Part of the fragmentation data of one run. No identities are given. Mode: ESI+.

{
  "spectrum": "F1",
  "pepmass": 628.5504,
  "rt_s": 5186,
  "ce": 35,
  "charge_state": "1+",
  "peak_mz": [524.6385, 384.3862, 356.3345, 355.3388, 383.3922, 523.7828, 479.5552, 211.1603, 412.6706],
  "ab": [100, 49, 44, 41, 32, 23, 6, 4, 4]
}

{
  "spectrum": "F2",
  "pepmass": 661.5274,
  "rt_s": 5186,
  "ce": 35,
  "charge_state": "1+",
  "peak_mz": [643.3455, 495.4055, 545.6622, 184.2100, 550.3557, 520.5800, 405.1712, 455.3961, 551.6346, 545.0600, 391.3679, 624.5319, 573.6295, 645.7956, 464.2234, 432.4393, 499.5118, 489.4468, 392.1536, 535.7490],
  "ab": [100, 35, 33, 29, 27, 20, 18, 18, 18, 16, 12, 11, 10, 10, 9, 9, 9, 7, 5, 5]
}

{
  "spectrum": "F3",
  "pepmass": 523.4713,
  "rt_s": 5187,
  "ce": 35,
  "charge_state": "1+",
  "peak_mz": [505.2658, 238.8883, 244.1775, 417.0683, 405.4643],
  "ab": [100, 17, 8, 5, 5]
}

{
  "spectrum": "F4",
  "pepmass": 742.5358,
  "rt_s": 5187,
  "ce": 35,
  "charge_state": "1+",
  "peak_mz": [602.5607, 601.6713],
  "ab": [100, 37]
}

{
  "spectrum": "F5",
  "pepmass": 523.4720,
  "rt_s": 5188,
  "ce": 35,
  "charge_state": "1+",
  "peak_mz": [505.2542, 211.1839, 239.0922, 351.1479, 337.2898, 388.8284, 361.7630, 184.1115, 482.3838, 418.2490, 365.9915, 264.3025, 484.9254],
  "ab": [100, 18, 11, 7, 7, 7, 7, 6, 6, 6, 5, 4, 4]
}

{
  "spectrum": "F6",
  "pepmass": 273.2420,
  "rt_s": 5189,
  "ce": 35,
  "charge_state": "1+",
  "peak_mz": [255.2559, 237.2260, 256.1003, 245.0126],
  "ab": [100, 15, 6, 4]
}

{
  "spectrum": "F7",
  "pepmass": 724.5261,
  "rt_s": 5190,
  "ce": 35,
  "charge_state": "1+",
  "peak_mz": [390.4313, 364.2856, 365.3779, 708.8570, 585.5390, 362.3459, 708.2271, 388.3394, 549.6251],
  "ab": [100, 49, 21, 16, 14, 11, 11, 8, 4]
}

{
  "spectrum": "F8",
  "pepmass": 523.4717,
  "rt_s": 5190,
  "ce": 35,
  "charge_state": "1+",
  "peak_mz": [505.1695, 338.3373, 211.1703, 239.0558, 418.2073, 220.9795, 506.3616, 165.0604],
  "ab": [100, 16, 13, 8, 7, 6, 4, 4]
}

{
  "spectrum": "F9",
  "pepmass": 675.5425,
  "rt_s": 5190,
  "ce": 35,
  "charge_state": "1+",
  "peak_mz": [535.6236, 658.6348, 657.5683, 420.3572, 569.1496, 524.3378, 251.0475, 644.2126, 511.8464, 337.3884, 496.6573, 628.1299, 534.7960, 381.3292, 593.8406, 271.1169, 537.6821],
  "ab": [100, 87, 38, 23, 18, 17, 12, 11, 10, 10, 8, 8, 7, 6, 5, 5, 4]
}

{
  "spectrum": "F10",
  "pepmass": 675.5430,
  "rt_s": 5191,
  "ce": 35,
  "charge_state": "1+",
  "peak_mz": [657.5043, 338.4165, 492.6007, 504.4283, 364.4333, 447.9006, 656.5950, 403.7994, 625.3806, 435.5008, 293.2566, 278.9557, 569.3906, 329.1526, 639.2507, 565.5856, 663.6203, 545.2106, 308.2549, 617.4833, 474.4624, 251.0767, 666.4889, 636.7344, 521.4014, 209.8268, 340.1867, 603.9850, 665.7091],
  "ab": [100, 49, 36, 24, 23, 19, 17, 13, 11, 10, 9, 8, 7, 7, 7, 7, 7, 6, 6, 6, 6, 6, 5, 5, 5, 5, 4, 4, 4]
}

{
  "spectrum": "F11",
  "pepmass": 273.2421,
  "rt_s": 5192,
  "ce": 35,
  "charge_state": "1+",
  "peak_mz": [255.2026, 245.2514, 84.9841, 121.1547, 258.1533, 189.1330, 151.0678, 226.8687, 217.1793, 196.8673],
  "ab": [100, 26, 25, 13, 9, 8, 8, 5, 4, 4]
}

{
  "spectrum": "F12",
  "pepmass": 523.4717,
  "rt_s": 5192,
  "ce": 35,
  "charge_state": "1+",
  "peak_mz": [505.2363, 239.1451, 211.1791, 264.2886, 417.8578, 499.7364, 234.9763, 461.3657],
  "ab": [100, 16, 13, 7, 6, 5, 4, 4]
}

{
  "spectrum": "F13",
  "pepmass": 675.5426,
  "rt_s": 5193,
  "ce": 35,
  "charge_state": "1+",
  "peak_mz": [657.3446, 643.9651, 578.9350, 657.9984, 615.5040, 638.8636, 336.3809, 447.2933, 542.8981, 337.0497, 503.7371, 538.8149, 466.2554, 549.8827, 562.9586, 547.6534],
  "ab": [100, 31, 20, 20, 16, 16, 13, 10, 9, 5, 5, 5, 5, 5, 4, 4]
}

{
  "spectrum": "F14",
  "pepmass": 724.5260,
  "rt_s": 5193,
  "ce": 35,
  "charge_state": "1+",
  "peak_mz": [364.3224, 361.3707, 706.5092],
  "ab": [100, 25, 13]
}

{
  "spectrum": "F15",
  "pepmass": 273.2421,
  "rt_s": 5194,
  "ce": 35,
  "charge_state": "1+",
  "peak_mz": [255.2018, 256.1805, 187.1532, 176.8796, 257.0018, 251.8869, 145.0931, 179.0992, 189.1685],
  "ab": [100, 29, 15, 14, 6, 6, 5, 5, 4]
}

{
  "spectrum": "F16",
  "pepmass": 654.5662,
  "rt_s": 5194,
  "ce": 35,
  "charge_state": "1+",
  "peak_mz": [550.5474, 356.3983, 355.3127, 410.3430, 409.1652, 549.5368, 638.4866, 384.3742, 637.6115, 382.4360, 639.2178, 383.3824, 522.6036, 353.4259],
  "ab": [100, 67, 44, 34, 24, 22, 22, 18, 16, 12, 6, 5, 5, 5]
}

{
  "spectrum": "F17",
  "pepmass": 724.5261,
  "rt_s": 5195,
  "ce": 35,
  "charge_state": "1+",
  "peak_mz": [364.3689, 706.7015, 361.3145, 266.2552],
  "ab": [100, 22, 22, 15]
}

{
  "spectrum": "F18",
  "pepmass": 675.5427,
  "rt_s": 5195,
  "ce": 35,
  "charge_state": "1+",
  "peak_mz": [657.4327, 338.1881, 359.3444, 503.7574, 511.9942, 471.3241, 598.4110, 479.0151, 593.8696, 600.8445, 626.4609, 603.1458, 418.1611, 293.1961, 602.0582, 589.4933, 468.1221],
  "ab": [100, 71, 35, 33, 31, 30, 21, 20, 19, 17, 17, 14, 13, 13, 13, 9, 8]
}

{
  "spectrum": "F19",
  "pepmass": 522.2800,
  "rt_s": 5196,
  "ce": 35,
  "peak_mz": [504.2252, 337.3947, 417.3268],
  "ab": [100, 28, 10]
}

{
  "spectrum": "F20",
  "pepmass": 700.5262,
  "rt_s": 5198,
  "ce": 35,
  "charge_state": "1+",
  "peak_mz": [364.3706, 337.3942, 682.4725, 362.3417, 523.4722, 683.3968],
  "ab": [100, 25, 18, 6, 6, 5]
}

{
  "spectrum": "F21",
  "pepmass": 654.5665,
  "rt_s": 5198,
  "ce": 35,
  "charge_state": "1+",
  "peak_mz": [356.3229, 550.6155, 355.2257, 549.7633, 638.7421, 410.6512, 383.3835, 637.4058, 384.2511, 382.2289, 381.3705, 482.3022, 438.8015, 597.0443, 527.1260],
  "ab": [100, 73, 62, 52, 31, 23, 20, 16, 12, 8, 7, 5, 5, 4, 4]
}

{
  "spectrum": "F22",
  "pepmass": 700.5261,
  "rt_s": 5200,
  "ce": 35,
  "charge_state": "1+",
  "peak_mz": [364.3566, 337.3197, 682.5047, 523.6251],
  "ab": [100, 24, 15, 6]
}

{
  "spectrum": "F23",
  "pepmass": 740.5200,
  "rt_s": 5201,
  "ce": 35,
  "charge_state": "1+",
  "peak_mz": [599.5317],
  "ab": [100]
}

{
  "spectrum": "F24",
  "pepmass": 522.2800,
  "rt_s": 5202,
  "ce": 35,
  "peak_mz": [504.2139, 337.4043, 417.2460],
  "ab": [100, 20, 7]
}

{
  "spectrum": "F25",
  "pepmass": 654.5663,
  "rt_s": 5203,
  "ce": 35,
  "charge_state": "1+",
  "peak_mz": [549.6230, 355.3018, 409.4344, 381.3514, 637.4054, 383.3731, 521.6459],
  "ab": [100, 86, 56, 20, 20, 19, 6]
}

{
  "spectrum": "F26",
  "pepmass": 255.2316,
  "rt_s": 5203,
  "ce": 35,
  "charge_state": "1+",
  "peak_mz": [237.1960, 219.1511, 199.0444, 171.0942, 185.0844],
  "ab": [100, 19, 6, 6, 5]
}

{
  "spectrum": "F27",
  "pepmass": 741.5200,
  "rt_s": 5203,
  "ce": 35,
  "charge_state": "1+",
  "peak_mz": [600.5370, 599.7266],
  "ab": [100, 43]
}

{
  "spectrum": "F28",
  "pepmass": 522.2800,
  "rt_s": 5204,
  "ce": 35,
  "peak_mz": [504.4025, 503.7863, 337.1971, 417.2922, 385.8438],
  "ab": [100, 21, 20, 7, 6]
}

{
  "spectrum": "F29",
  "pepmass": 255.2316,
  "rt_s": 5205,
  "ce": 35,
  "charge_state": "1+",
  "peak_mz": [237.1601, 219.1664, 171.1245, 157.0347, 185.0630, 199.0387],
  "ab": [100, 25, 8, 7, 6, 6]
}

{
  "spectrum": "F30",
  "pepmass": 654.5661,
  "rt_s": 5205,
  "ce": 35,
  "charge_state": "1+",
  "peak_mz": [549.4710, 355.3655, 409.3921, 383.3632, 381.4626, 637.4749, 521.4879],
  "ab": [100, 96, 53, 28, 21, 17, 6]
}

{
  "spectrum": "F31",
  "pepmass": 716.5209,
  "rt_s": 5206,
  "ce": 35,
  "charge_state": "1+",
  "peak_mz": [575.5281, 699.2735],
  "ab": [100, 5]
}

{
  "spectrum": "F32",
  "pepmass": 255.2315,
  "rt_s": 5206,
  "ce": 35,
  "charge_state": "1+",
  "peak_mz": [237.1178, 219.2666, 171.1124, 199.1670, 185.1153],
  "ab": [100, 26, 7, 7, 6]
}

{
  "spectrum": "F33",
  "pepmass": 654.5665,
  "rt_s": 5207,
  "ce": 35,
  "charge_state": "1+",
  "peak_mz": [549.5091, 355.3906, 409.3771, 383.3558, 637.0542, 381.4469, 521.5966, 589.7707, 614.7327, 637.8164],
  "ab": [100, 73, 36, 21, 18, 14, 8, 6, 6, 4]
}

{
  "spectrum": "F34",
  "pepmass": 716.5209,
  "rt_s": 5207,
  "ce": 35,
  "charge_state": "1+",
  "peak_mz": [575.4837],
  "ab": [100]
}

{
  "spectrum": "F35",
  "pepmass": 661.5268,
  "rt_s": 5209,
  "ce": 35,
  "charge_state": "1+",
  "peak_mz": [643.3839, 584.6166, 480.5677, 601.6382, 432.2517, 641.8130, 405.4844, 520.5020, 595.0698, 415.2418, 478.5267, 629.5739, 644.1439, 573.6296, 296.1251, 461.3915, 603.9199, 311.3555, 572.8599, 551.5741, 316.9857, 517.6707, 644.8583, 545.4697, 238.9635],
  "ab": [100, 15, 15, 15, 14, 13, 13, 12, 12, 11, 9, 9, 9, 9, 8, 8, 8, 7, 6, 6, 6, 5, 5, 4, 4]
}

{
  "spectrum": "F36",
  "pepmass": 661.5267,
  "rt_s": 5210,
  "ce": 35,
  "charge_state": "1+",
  "peak_mz": [626.3178, 643.3970, 405.4568, 573.6095, 550.6060, 557.3720, 335.3042, 551.2420, 513.0105, 572.8090, 549.9829, 433.7361],
  "ab": [100, 40, 21, 21, 16, 13, 11, 11, 10, 9, 8, 5]
}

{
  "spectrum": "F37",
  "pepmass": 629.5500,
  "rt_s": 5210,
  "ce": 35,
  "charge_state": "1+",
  "peak_mz": [524.5931, 355.3523, 523.5364, 356.4011, 384.3503, 383.4043, 493.5530, 611.2777],
  "ab": [100, 62, 40, 38, 29, 18, 6, 4]
}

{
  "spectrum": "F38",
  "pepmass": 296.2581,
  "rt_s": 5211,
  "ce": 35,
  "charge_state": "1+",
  "peak_mz": [255.2850, 214.0233, 286.8010, 237.9559, 94.9419, 219.8006],
  "ab": [100, 32, 20, 18, 9, 7]
}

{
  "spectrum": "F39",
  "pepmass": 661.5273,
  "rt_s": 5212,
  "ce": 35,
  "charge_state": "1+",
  "peak_mz": [643.5181, 569.0610, 184.1470, 398.4890, 617.4506, 500.8436, 556.5994, 646.4783, 405.2875, 614.8966, 544.4198, 592.0334, 589.6617, 572.6197, 633.8627, 529.4127, 390.4451, 586.3974, 495.5974, 573.6516, 381.4067],
  "ab": [100, 64, 58, 57, 42, 32, 31, 29, 25, 24, 24, 20, 19, 19, 16, 16, 15, 12, 11, 10, 9]
}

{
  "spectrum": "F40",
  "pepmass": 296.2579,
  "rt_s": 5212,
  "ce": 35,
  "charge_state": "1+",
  "peak_mz": [278.2404, 255.0318, 260.1100, 279.2829, 251.0650, 261.2538, 221.9732, 150.0730, 106.0658, 180.8929, 268.0949],
  "ab": [100, 61, 37, 30, 13, 10, 9, 8, 7, 5, 4]
}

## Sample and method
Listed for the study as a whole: food metagenome, blank sample
MS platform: LTQ-FT (Thermo Fisher Scientific)
Sample: organism: food metagenome; food: Cheeses (processed)
Project: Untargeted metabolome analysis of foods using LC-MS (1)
